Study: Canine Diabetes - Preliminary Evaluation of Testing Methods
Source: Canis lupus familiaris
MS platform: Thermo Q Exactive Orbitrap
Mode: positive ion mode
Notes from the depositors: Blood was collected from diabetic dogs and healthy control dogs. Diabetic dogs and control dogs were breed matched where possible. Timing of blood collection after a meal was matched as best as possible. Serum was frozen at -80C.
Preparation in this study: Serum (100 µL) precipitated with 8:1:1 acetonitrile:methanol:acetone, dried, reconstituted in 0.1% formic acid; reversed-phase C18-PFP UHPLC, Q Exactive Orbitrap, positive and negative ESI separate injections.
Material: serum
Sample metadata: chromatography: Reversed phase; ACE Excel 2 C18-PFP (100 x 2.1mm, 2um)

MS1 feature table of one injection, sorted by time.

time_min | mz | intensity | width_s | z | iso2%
0.65 | 786.823 | 2.6e5 | 1 | - | -
0.65 | 258.899 | 2.0e5 | 2 | - | -
0.65 | 873.332 | 1.9e5 | 1 | 2 | -
0.65 | 153.052 | 2.3e5 | 5 | - | -
0.66 | 760.821 | 1.1e6 | 1 | - | -
0.66 | 828.808 | 1.0e6 | 1 | - | -
0.66 | 697.849 | 6.1e5 | 1 | - | -
0.66 | 595.866 | 6.0e5 | 1 | - | -
0.66 | 629.860 | 5.8e5 | 1 | - | -
0.66 | 160.968 | 5.4e5 | 3 | - | -
0.66 | 663.854 | 5.1e5 | 1 | - | -
0.66 | 762.818 | 4.2e5 | 1 | - | -
0.66 | 765.836 | 3.3e5 | 1 | - | -
0.66 | 561.872 | 3.0e5 | 1 | - | -
0.66 | 799.829 | 2.6e5 | 1 | - | -
0.66 | 121.037 | 2.2e5 | 5 | - | -
0.66 | 125.032 | 2.1e5 | 5 | - | -
0.66 | 139.036 | 2.1e5 | 5 | - | -
0.66 | 108.949 | 1.9e5 | 4 | - | -
0.66 | 682.805 | 9.2e5 | 1 | - | -
0.66 | 558.856 | 7.9e5 | 1 | - | -
0.66 | 750.793 | 6.8e5 | 1 | - | -
0.66 | 626.843 | 5.8e5 | 1 | - | -
0.66 | 684.802 | 5.6e5 | 1 | - | -
0.66 | 694.831 | 5.1e5 | 1 | - | -
0.66 | 436.858 | 4.6e5 | 1 | - | -
0.66 | 110.021 | 2.5e5 | 5 | - | -
0.66 | 504.845 | 2.1e5 | 1 | - | -
0.66 | 438.855 | 1.7e5 | 1 | - | -
0.66 | 480.840 | 1.3e6 | 1 | - | -
0.66 | 614.817 | 1.1e6 | 1 | - | -
0.66 | 548.827 | 1.0e6 | 1 | - | -
0.66 | 616.814 | 7.3e5 | 1 | - | -
0.66 | 368.870 | 6.7e5 | 1 | - | -
0.66 | 674.773 | 6.5e5 | 1 | - | -
0.66 | 300.883 | 6.5e5 | 2 | - | -
0.66 | 672.776 | 6.2e5 | 1 | - | -
0.66 | 740.764 | 4.3e5 | 1 | - | -
0.66 | 800.719 | 3.4e5 | 1 | - | -
0.66 | 370.868 | 2.9e5 | 1 | - | -
0.66 | 482.837 | 2.3e5 | 1 | - | -
0.66 | 798.723 | 2.2e5 | 1 | - | -
0.66 | 302.880 | 2.2e5 | 2 | - | -
0.66 | 494.815 | 1.8e5 | 1 | - | -
0.67 | 538.798 | 9.8e5 | 1 | - | -
0.67 | 177.061 | 9.7e5 | 1 | - | -
0.67 | 536.801 | 9.7e5 | 1 | - | -
0.67 | 155.079 | 8.6e5 | 1 | - | -
0.67 | 604.788 | 7.6e5 | 1 | - | -
0.67 | 606.785 | 7.1e5 | 1 | - | -
0.67 | 259.064 | 7.1e5 | 1 | - | -
0.67 | 327.051 | 6.0e5 | 4 | - | -
0.67 | 664.744 | 5.8e5 | 1 | - | -
0.67 | 662.748 | 4.7e5 | 1 | - | -
0.67 | 732.733 | 4.6e5 | 1 | - | -
0.67 | 414.849 | 3.9e5 | 2 | - | -
0.67 | 540.795 | 3.7e5 | 1 | - | -
0.67 | 426.829 | 3.5e5 | 2 | - | -
0.67 | 203.222 | 3.4e5 | 5 | - | -
0.67 | 790.691 | 3.3e5 | 1 | - | -
0.67 | 730.735 | 3.2e5 | 1 | - | -
0.67 | 428.826 | 2.8e5 | 2 | - | -
0.67 | 666.741 | 2.3e5 | 1 | - | -
0.67 | 858.678 | 2.2e5 | 1 | - | -
0.67 | 734.728 | 1.8e5 | 1 | - | -
0.67 | 792.686 | 1.8e5 | 1 | - | -
0.67 | 528.769 | 1.2e6 | 2 | - | -
0.67 | 526.772 | 9.7e5 | 2 | - | -
0.67 | 596.757 | 7.5e5 | 2 | - | -
0.67 | 594.759 | 6.4e5 | 1 | 1 | -
0.67 | 654.715 | 5.8e5 | 2 | - | -
0.67 | 530.766 | 5.8e5 | 2 | - | -
0.67 | 346.862 | 5.4e5 | 2 | - | -
0.67 | 472.808 | 5.0e5 | 2 | - | -
0.67 | 722.704 | 4.7e5 | 1 | - | -
0.67 | 598.754 | 3.8e5 | 2 | - | -
0.67 | 724.699 | 3.0e5 | 1 | - | -
0.67 | 652.718 | 2.9e5 | 2 | - | -
0.67 | 720.708 | 2.7e5 | 1 | - | -
0.67 | 780.661 | 2.6e5 | 2 | - | -
0.67 | 840.616 | 2.0e5 | 1 | - | -
0.67 | 782.657 | 2.0e5 | 2 | - | -
0.67 | 848.648 | 1.9e5 | 1 | - | -
0.67 | 220.923 | 1.7e5 | 2 | - | -
0.67 | 404.820 | 9.9e5 | 2 | - | -
0.67 | 588.725 | 6.3e5 | 2 | - | -
0.67 | 712.675 | 3.6e5 | 2 | - | -
0.67 | 656.713 | 3.2e5 | 2 | - | -
0.67 | 486.785 | 2.4e5 | 2 | - | -
0.67 | 544.743 | 2.0e5 | 2 | - | -
0.67 | 648.681 | 1.7e5 | 2 | - | -
0.68 | 336.833 | 1.2e6 | 2 | - | -
0.68 | 518.741 | 1.1e6 | 2 | - | -
0.68 | 520.737 | 8.4e5 | 2 | - | -
0.68 | 586.728 | 8.2e5 | 2 | - | -
0.68 | 278.874 | 7.0e5 | 2 | - | -
0.68 | 578.696 | 6.8e5 | 2 | - | -
0.68 | 644.686 | 5.5e5 | 2 | - | -
0.68 | 584.730 | 5.0e5 | 2 | - | -
0.68 | 500.680 | 4.5e5 | 2 | - | -
0.68 | 574.701 | 4.3e5 | 2 | - | -
0.68 | 702.646 | 3.9e5 | 2 | - | -
0.68 | 704.642 | 3.7e5 | 2 | - | -
0.68 | 328.801 | 3.3e5 | 2 | - | -
0.68 | 512.706 | 2.7e5 | 2 | - | -
0.68 | 580.692 | 2.7e5 | 2 | - | -
0.68 | 772.630 | 2.6e5 | 2 | - | -
0.68 | 624.628 | 2.5e5 | 2 | - | -
0.68 | 522.734 | 2.3e5 | 2 | - | -
0.68 | 638.651 | 2.1e5 | 1 | - | -
0.68 | 464.776 | 2.0e5 | 2 | - | -
0.68 | 764.595 | 1.9e5 | 1 | - | -
0.68 | 820.558 | 1.8e5 | 1 | - | -
0.68 | 828.589 | 1.7e5 | 2 | - | -
0.68 | 384.763 | 1.2e6 | 2 | - | -
0.68 | 380.769 | 1.2e6 | 2 | - | -
0.68 | 448.756 | 1.1e6 | 2 | - | -
0.68 | 452.750 | 1.0e6 | 2 | - | -
0.68 | 440.724 | 9.6e5 | 2 | - | -
0.68 | 508.712 | 9.4e5 | 2 | - | -
0.68 | 576.699 | 8.2e5 | 2 | - | -
0.68 | 510.709 | 7.6e5 | 2 | - | -
0.68 | 442.721 | 7.5e5 | 2 | - | -
0.68 | 516.743 | 7.5e5 | 2 | - | -
0.68 | 566.670 | 5.6e5 | 2 | - | -
0.68 | 226.862 | 5.6e5 | 2 | - | -
0.68 | 438.727 | 5.1e5 | 2 | - | -
0.68 | 506.715 | 4.8e5 | 2 | - | -
0.68 | 498.683 | 4.5e5 | 2 | - | -
0.68 | 634.657 | 4.4e5 | 2 | - | -
0.68 | 636.654 | 4.4e5 | 2 | - | -
0.68 | 568.667 | 4.3e5 | 2 | - | -
0.68 | 646.683 | 4.3e5 | 2 | - | -
0.68 | 386.759 | 4.0e5 | 2 | - | -
0.68 | 396.788 | 3.4e5 | 2 | - | -
0.68 | 454.747 | 3.4e5 | 2 | - | -
0.68 | 444.718 | 3.3e5 | 2 | - | -
0.68 | 694.611 | 3.2e5 | 1 | - | -
0.68 | 714.671 | 3.2e5 | 2 | - | -
0.68 | 770.633 | 2.8e5 | 2 | - | -
0.68 | 762.599 | 2.7e5 | 2 | - | -
0.68 | 564.673 | 2.6e5 | 2 | - | -
0.68 | 570.664 | 2.6e5 | 2 | - | -
0.68 | 502.677 | 2.6e5 | 2 | - | -
0.68 | 626.626 | 2.5e5 | 2 | - | -
0.68 | 642.690 | 2.5e5 | 2 | - | -
0.68 | 692.617 | 2.5e5 | 2 | - | -
0.68 | 760.605 | 2.2e5 | 1 | - | -
0.68 | 536.712 | 2.1e5 | 1 | - | -
0.68 | 752.571 | 2.0e5 | 2 | - | -
0.68 | 628.622 | 1.9e5 | 2 | - | -
0.68 | 696.610 | 1.9e5 | 2 | - | -
0.68 | 584.642 | 1.8e5 | 1 | - | -
0.68 | 192.998 | 1.8e5 | 2 | - | -
0.68 | 830.587 | 1.8e5 | 2 | - | -
0.68 | 282.823 | 1.3e6 | 2 | - | -
0.68 | 350.810 | 7.9e5 | 2 | - | -
0.68 | 122.924 | 6.3e5 | 2 | - | -
0.68 | 406.771 | 5.1e5 | 2 | - | -
0.68 | 466.727 | 4.0e5 | 2 | - | -
0.68 | 476.756 | 3.9e5 | 2 | - | -
0.68 | 534.714 | 3.0e5 | 2 | - | -
0.68 | 468.724 | 2.8e5 | 2 | - | -
0.68 | 456.698 | 2.7e5 | 2 | - | -
0.68 | 464.730 | 2.4e5 | 2 | - | -
0.68 | 270.843 | 2.2e5 | 2 | - | -
0.68 | 592.673 | 2.0e5 | 2 | - | -
0.68 | 594.671 | 1.8e5 | 1 | - | -
0.68 | 700.646 | 1.8e5 | 1 | - | -
0.68 | 526.684 | 1.7e5 | 1 | - | -
0.69 | 280.826 | 1.2e6 | 2 | - | -
0.69 | 290.854 | 1.1e6 | 2 | - | -
0.69 | 348.813 | 8.6e5 | 2 | - | -
0.69 | 292.851 | 8.3e5 | 2 | - | -
0.69 | 358.842 | 7.4e5 | 2 | - | -
0.69 | 340.781 | 7.2e5 | 2 | - | -
0.69 | 154.880 | 7.1e5 | 2 | - | -
0.69 | 114.893 | 6.9e5 | 2 | - | -
0.69 | 408.768 | 6.7e5 | 2 | - | -
0.69 | 418.797 | 5.7e5 | 2 | - | -
0.69 | 416.800 | 5.7e5 | 2 | - | -
0.69 | 164.909 | 5.5e5 | 2 | - | -
0.69 | 360.839 | 5.2e5 | 2 | - | -
0.69 | 338.784 | 4.7e5 | 2 | - | -
0.69 | 474.759 | 3.0e5 | 2 | - | -
0.69 | 284.001 | 2.4e5 | 1 | - | -
0.69 | 135.977 | 2.3e5 | 1 | - | -
0.69 | 602.702 | 2.1e5 | 2 | - | -
0.69 | 166.906 | 2.1e5 | 2 | - | -
0.69 | 484.787 | 2.0e5 | 2 | - | -
0.69 | 524.686 | 2.0e5 | 1 | - | -
0.69 | 351.988 | 1.7e5 | 1 | - | -
0.69 | 268.027 | 9.5e5 | 1 | - | -
0.69 | 355.057 | 8.0e5 | 1 | - | -
0.69 | 336.014 | 6.6e5 | 1 | - | -
0.69 | 202.068 | 4.9e5 | 1 | - | -
0.69 | 227.136 | 4.6e5 | 1 | - | -
0.69 | 255.977 | 4.4e5 | 1 | - | -
0.69 | 183.110 | 4.1e5 | 1 | - | -
0.69 | 248.870 | 3.4e5 | 2 | - | -
